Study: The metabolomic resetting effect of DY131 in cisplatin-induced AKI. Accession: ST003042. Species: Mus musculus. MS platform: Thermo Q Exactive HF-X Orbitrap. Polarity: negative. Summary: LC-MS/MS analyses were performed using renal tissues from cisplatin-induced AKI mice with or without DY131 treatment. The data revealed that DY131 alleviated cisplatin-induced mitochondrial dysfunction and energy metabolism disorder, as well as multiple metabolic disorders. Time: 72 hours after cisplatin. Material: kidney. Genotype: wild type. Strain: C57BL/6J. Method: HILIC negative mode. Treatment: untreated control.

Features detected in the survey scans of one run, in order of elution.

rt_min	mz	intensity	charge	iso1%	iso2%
3.85	265.119	9.8e4	-	-	-
3.85	125.899	5.8e4	-	-	-
3.85	174.991	5.1e4	-	-	-
3.85	127.896	2.9e4	-	-	-
3.86	170.023	4.2e4	-	-	-
3.88	254.015	6.2e4	-	-	-
3.88	223.081	5.3e4	-	-	-
3.88	190.017	4.2e4	-	-	-
3.89	214.021	2.4e5	-	-	-
3.89	273.127	2.1e5	-	-	-
3.89	160.006	9.8e4	-	-	-
3.91	138.019	1.8e5	-	-	-
3.92	115.039	1.5e5	-	-	-
3.92	177.990	8.3e4	-	-	-
3.92	148.039	6.7e4	-	-	-
3.92	96.959	6.6e4	-	-	-
3.94	231.991	2.0e5	-	-	-
3.94	117.018	1.7e5	-	-	-
3.94	122.023	9.2e4	-	-	-
3.95	131.993	1.7e5	-	-	-
3.95	133.049	1.2e5	-	-	-
3.95	105.978	1.2e5	-	-	-
3.95	126.030	1.1e5	-	-	-
3.97	92.024	1.7e5	-	-	-
3.97	159.029	4.7e4	-	-	-
4.00	379.086	1.4e5	-	-	-
4.01	197.092	1.6e5	-	-	-
4.03	291.056	1.0e5	-	-	-
4.04	71.013	6.7e4	-	-	-
4.06	247.013	1.6e5	-	-	-
4.07	171.026	1.3e5	-	-	-
4.07	211.081	1.0e5	-	-	-
4.09	140.009	1.1e5	-	-	-
4.09	105.978	7.0e4	-	-	-
4.11	114.018	7.5e4	-	-	-
4.11	407.280	5.3e4	-	-	-
4.12	131.993	1.3e5	-	-	-
4.12	183.076	4.1e4	-	-	-
4.12	226.996	3.8e4	-	-	-
4.14	107.035	2.8e4	-	-	-
